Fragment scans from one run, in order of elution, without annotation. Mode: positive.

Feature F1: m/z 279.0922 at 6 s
>50%:
149.023
5-20%:
205.086
<5%:
121.028

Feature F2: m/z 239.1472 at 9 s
>50%:
239.147, 163.075
20-50%:
105.032
5-20%:
221.156, 194.147, 181.119, 180.974, 179.108, 179.076, 157.019, 133.084, 127.086, 123.080, 98.975, 89.060, 88.113, 77.041, 59.053
<5%:
222.154, 211.078, 197.090, 178.955, 169.101, 155.045, 127.047, 119.090, 80.950, 59.060

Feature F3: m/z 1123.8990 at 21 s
>50%:
1119.017, 1118.874, 1116.585, 1116.441
20-50%:
1121.585, 1121.444, 1121.301, 1119.155, 1116.874, 1116.728, 1116.300, 948.471, 693.415, 649.348
5-20%:
1121.724, 1121.164, 1119.441, 1119.298, 1118.726, 1098.003, 1097.864, 1097.713, 1036.214, 949.468, 694.414, 650.344, 622.382, 551.345

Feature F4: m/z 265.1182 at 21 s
>50%:
219.108, 190.082, 148.074
20-50%:
247.103, 149.020, 105.068
5-20%:
208.091, 130.062, 122.095
<5%:
247.124, 201.092, 131.042, 120.077, 103.053, 93.032, 77.039

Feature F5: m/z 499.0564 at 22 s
>50%:
381.080, 365.107
20-50%:
481.219, 463.270, 439.343, 383.099, 373.970, 369.158, 340.042, 338.060, 287.042, 179.040, 177.050
5-20%:
482.183, 481.305, 463.074, 441.145, 404.178, 399.209, 345.945, 344.949, 285.070, 285.048, 230.045, 229.149, 186.082, 181.038, 169.094

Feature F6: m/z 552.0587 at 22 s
>50%:
535.239, 155.071
20-50%:
543.291, 534.281, 517.237, 517.216, 498.998, 473.166, 455.181, 449.233, 431.183, 381.095, 365.112, 345.159, 340.047, 324.189, 277.130, 259.111, 239.113, 217.104, 173.083
5-20%:
535.288, 535.193, 516.051, 496.990, 453.245, 449.194, 318.720

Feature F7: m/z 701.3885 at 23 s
>50%:
603.230
20-50%:
603.652, 603.129, 504.794, 360.201, 308.853, 292.875, 114.897, 112.895
5-20%:
641.273, 641.187, 603.779, 603.279, 602.795, 521.173, 506.593, 505.168, 342.194, 334.697, 333.902, 332.892, 296.088, 294.876, 270.835, 260.764, 211.136, 138.937, 136.940

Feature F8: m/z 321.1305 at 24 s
>50%:
321.131, 222.988
20-50%:
138.938
5-20%:
238.915, 222.942, 220.942, 140.935, 136.938
<5%:
236.912, 234.930, 223.074, 223.027, 222.901, 220.903, 124.922, 122.921

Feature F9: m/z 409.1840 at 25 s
>50%:
409.184, 310.848
20-50%:
212.972, 212.869, 136.940, 114.893, 112.896
5-20%:
310.951, 308.850, 234.918, 210.873
<5%:
311.122, 236.915, 138.938

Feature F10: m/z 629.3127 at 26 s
>50%:
629.315, 530.850, 334.892, 332.893, 234.917
20-50%:
432.872, 236.917, 136.939
5-20%:
531.849, 528.853, 430.872, 335.899, 333.897, 235.921, 138.938
<5%:
529.896, 529.854, 433.873, 431.875, 331.849, 237.920

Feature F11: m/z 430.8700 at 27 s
>50%:
332.894, 234.917, 136.940
20-50%:
430.871

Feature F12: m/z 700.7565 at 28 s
>50%:
602.780, 504.804, 308.849
20-50%:
700.757, 406.829, 332.893, 234.916
5-20%:
425.137, 210.871, 136.940, 112.896
<5%:
640.858, 602.890, 504.960, 444.886, 426.142

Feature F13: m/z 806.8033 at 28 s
>50%:
806.806, 610.850, 512.870, 332.892
20-50%:
708.831, 626.819, 528.846, 414.896, 316.921, 234.915
5-20%:
430.870, 218.940, 136.939
<5%:
804.232, 610.767, 415.042

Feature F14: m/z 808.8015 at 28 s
>50%:
808.795, 612.850
20-50%:
748.763, 710.824, 628.822, 626.822, 530.848, 528.854, 514.871, 512.872, 334.891, 332.894, 234.917
5-20%:
650.784, 610.848, 552.798, 528.828, 514.838, 454.830, 432.866, 416.894, 414.893, 356.851, 318.918, 318.879, 316.920, 236.916, 136.938

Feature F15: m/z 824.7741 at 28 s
>50%:
824.775, 628.826, 530.845
20-50%:
764.741, 626.830, 528.843, 334.892, 332.893, 234.917
5-20%:
726.792, 666.762, 628.758, 627.831, 568.793, 530.775, 470.805, 432.871, 430.870, 372.831, 236.914, 176.875
<5%:
764.659, 726.963, 726.916, 439.153, 425.141, 356.855, 136.938

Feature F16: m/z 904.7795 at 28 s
>50%:
904.786, 806.797, 610.849, 512.879
20-50%:
708.818, 626.822, 528.848, 430.863, 414.909, 414.890, 332.892, 234.918
5-20%:
844.834, 844.731, 784.622, 744.709, 708.947, 708.858, 610.888, 610.762, 512.849, 388.968, 316.940, 316.918, 136.939
<5%:
874.703, 806.842, 588.647

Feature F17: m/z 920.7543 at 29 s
>50%:
920.753, 626.826, 528.850, 332.893
20-50%:
822.789, 724.808, 430.875, 234.918
5-20%:
890.763, 860.788, 860.751, 860.689, 830.715, 823.031, 822.722, 762.769, 725.049, 702.728, 664.816, 528.763, 251.034, 176.865, 136.939
<5%:
824.762, 822.671, 822.561, 626.876, 534.313

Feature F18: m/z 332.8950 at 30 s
>50%:
234.917, 136.940
20-50%:
332.894
<5%:
235.045

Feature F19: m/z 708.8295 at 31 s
>50%:
425.137
20-50%:
610.846
5-20%:
708.830, 513.122, 513.078, 512.893, 512.860, 481.200, 430.881, 427.136, 426.132, 414.890, 332.900, 323.127, 316.925, 234.915, 176.878, 136.940
<5%:
664.707, 550.967, 426.154, 408.735, 333.010, 332.908, 251.023, 218.941

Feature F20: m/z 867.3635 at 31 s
>50%:
481.188
20-50%:
867.361, 425.135

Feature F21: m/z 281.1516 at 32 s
>50%:
151.027, 150.025, 149.024
20-50%:
207.089
5-20%:
263.206, 263.190, 246.165, 207.050, 206.085, 182.965, 147.079, 138.975, 136.972, 123.078, 122.032, 121.030, 119.046
<5%:
264.121, 263.166, 235.167, 221.031, 180.967, 176.873, 137.096, 123.042, 121.106, 119.053, 95.084

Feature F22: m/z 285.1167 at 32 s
>50%:
285.120, 156.077
20-50%:
110.071
5-20%:
267.112
<5%:
268.157, 267.190, 223.122, 178.094, 130.053, 120.967, 97.067, 95.062, 93.045, 84.046, 83.061

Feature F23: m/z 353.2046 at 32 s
>50%:
353.207
5-20%:
255.095, 197.063
<5%:
336.223, 335.285, 335.266, 307.097, 291.102, 277.159, 271.164, 271.118, 271.098, 270.035, 262.096, 255.109, 254.916, 239.084, 223.028, 181.062, 172.901, 139.018, 138.943, 137.090, 136.973, 136.942, 91.056, 88.113, 59.063

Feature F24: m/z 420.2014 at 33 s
>50%:
403.174, 283.117, 119.049
20-50%:
265.107
5-20%:
385.165
<5%:
402.150, 313.002, 284.120, 267.134, 267.118, 249.119, 147.066, 137.061, 129.055

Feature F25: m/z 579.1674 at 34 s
>50%:
481.188
5-20%:
579.170
<5%:
301.142

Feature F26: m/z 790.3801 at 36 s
>50%:
404.208, 387.181
20-50%:
790.382
5-20%:
267.123
<5%:
605.548, 281.101, 121.065, 105.070

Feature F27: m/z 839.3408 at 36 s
>50%:
453.168
20-50%:
425.137
5-20%:
839.343

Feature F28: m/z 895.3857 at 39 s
>50%:
481.190, 453.167
20-50%:
895.398

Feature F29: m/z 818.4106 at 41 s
>50%:
818.420, 432.240, 415.211
20-50%:
387.180
5-20%:
547.471, 404.208, 281.140, 119.086
<5%:
453.178

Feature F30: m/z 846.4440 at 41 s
>50%:
432.239, 415.213
20-50%:
846.441
5-20%:
281.140, 119.085
<5%:
135.079

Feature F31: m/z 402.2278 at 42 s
>50%:
402.227, 88.112
5-20%:
385.292, 385.157, 281.125
<5%:
385.332, 385.266, 385.244, 367.279, 338.273, 195.133, 102.127, 88.079

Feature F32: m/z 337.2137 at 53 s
>50%:
337.214, 59.063
5-20%:
319.266, 279.099
<5%:
320.095, 319.211, 319.182, 284.247, 221.118, 165.055

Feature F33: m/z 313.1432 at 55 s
>50%:
313.146, 149.023, 91.055
20-50%:
205.082
5-20%:
296.231, 295.225, 239.080
<5%:
296.196, 255.180, 197.154, 159.123, 65.039

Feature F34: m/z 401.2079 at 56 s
>50%:
401.205, 59.062
<5%:
384.290, 383.289, 372.231, 341.186, 341.161, 341.110, 341.082, 319.106, 240.134, 240.128, 239.130, 89.115, 88.112

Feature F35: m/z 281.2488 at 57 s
>50%:
151.027, 150.027, 149.024
20-50%:
207.092
5-20%:
263.234, 206.091, 121.028
<5%:
264.095, 263.211, 253.247, 245.226, 240.135, 240.123, 205.083, 193.143, 135.119, 123.038, 122.028, 121.101, 84.081, 59.065

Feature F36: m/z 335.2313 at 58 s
>50%:
335.233
20-50%:
59.062
5-20%:
317.286, 275.138
<5%:
318.251, 318.166, 299.197, 174.122

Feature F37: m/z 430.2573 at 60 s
>50%:
430.263, 88.112
5-20%:
413.318, 413.241, 413.217, 350.329, 333.303, 333.292, 269.269, 88.078
<5%:
413.283, 413.160, 395.320, 395.221, 395.201, 377.298, 372.346, 333.316, 317.229, 230.258, 159.119, 151.096, 149.133, 133.085, 115.076, 105.069, 104.109

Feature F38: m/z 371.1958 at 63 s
>50%:
371.196, 268.263, 59.062
5-20%:
354.297
<5%:
355.206, 354.258, 353.252, 311.148, 270.144, 175.012, 129.053, 95.086, 71.089

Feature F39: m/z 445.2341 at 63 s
>50%:
445.236
20-50%:
265.147
5-20%:
428.366, 427.330, 325.176, 325.164, 59.064
<5%:
427.282, 325.102, 202.962, 186.116, 185.117, 173.138, 102.128, 97.065

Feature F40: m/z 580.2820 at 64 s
>50%:
580.281
20-50%:
302.144, 301.141
5-20%:
521.204
<5%:
563.258, 545.406, 300.182, 162.964, 162.954

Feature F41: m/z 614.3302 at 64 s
>50%:
614.327
20-50%:
336.131, 335.125, 311.257
5-20%:
578.292, 560.288, 534.339, 532.293, 532.272, 530.310, 530.285, 516.312, 516.292, 512.267, 304.089, 220.035
<5%:
597.236, 578.329, 554.270, 517.367, 513.208, 512.287, 473.231, 457.260, 457.233, 336.228, 302.136, 230.252

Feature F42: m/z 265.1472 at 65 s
>50%:
265.147
20-50%:
149.023
5-20%:
205.080
<5%:
248.227, 248.169, 247.236, 205.044, 189.091, 177.108, 145.053, 123.117, 121.100, 121.027, 111.052, 110.975, 107.082, 103.009, 97.068

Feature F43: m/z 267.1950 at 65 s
>50%:
98.985
20-50%:
211.108, 155.047
<5%:
249.176, 80.973

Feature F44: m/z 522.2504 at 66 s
>50%:
505.226
20-50%:
479.223, 105.069
5-20%:
461.208, 385.165, 381.241, 337.272, 265.112, 244.260, 129.053, 119.049
<5%:
505.342, 504.371, 504.340, 462.196, 449.133, 399.123, 359.251, 357.223, 325.118, 311.255, 244.271, 230.252, 174.126, 164.007

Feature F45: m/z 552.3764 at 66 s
>50%:
494.324
20-50%:
184.073
5-20%:
552.376, 274.273
<5%:
490.224, 476.314

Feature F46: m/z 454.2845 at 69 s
>50%:
454.282, 313.263
20-50%:
312.261, 311.257
<5%:
436.275

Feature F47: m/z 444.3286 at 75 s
>50%:
427.298, 347.325, 315.182
20-50%:
427.320, 400.178, 364.353, 347.296, 233.193, 133.082, 89.060
5-20%:
427.377, 427.264, 409.321, 400.158, 399.253, 399.170, 364.329, 356.118, 315.250, 277.229, 277.216, 209.108, 151.098
<5%:
363.242, 88.111, 59.059

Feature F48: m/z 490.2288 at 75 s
>50%:
490.230
5-20%:
447.193, 429.174
<5%:
473.377, 473.341, 473.324, 455.333, 447.160, 437.336, 429.207, 416.354, 393.338, 391.341, 373.144, 360.205, 293.177, 195.131, 179.980, 161.971, 136.932

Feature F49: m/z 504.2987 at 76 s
>50%:
504.300, 363.280
20-50%:
362.276
5-20%:
486.302, 361.279
<5%:
487.326, 487.315, 469.349, 271.234, 242.188, 203.183, 147.115, 133.101, 120.089, 119.084, 95.085

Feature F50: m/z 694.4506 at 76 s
>50%:
694.449, 520.341
20-50%:
184.071
5-20%:
614.480, 579.527
<5%:
579.552, 502.348, 502.311

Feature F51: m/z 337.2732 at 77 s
>50%:
337.274, 59.063
5-20%:
279.092
<5%:
319.262, 95.088, 81.071

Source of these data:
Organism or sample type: Aedes albopictus
Method: QTOF positive mode
Material: eggs
Treatment: long day photoperiod (16h light:8h dark), non-diapause
Time: 11 days post-oviposition
Data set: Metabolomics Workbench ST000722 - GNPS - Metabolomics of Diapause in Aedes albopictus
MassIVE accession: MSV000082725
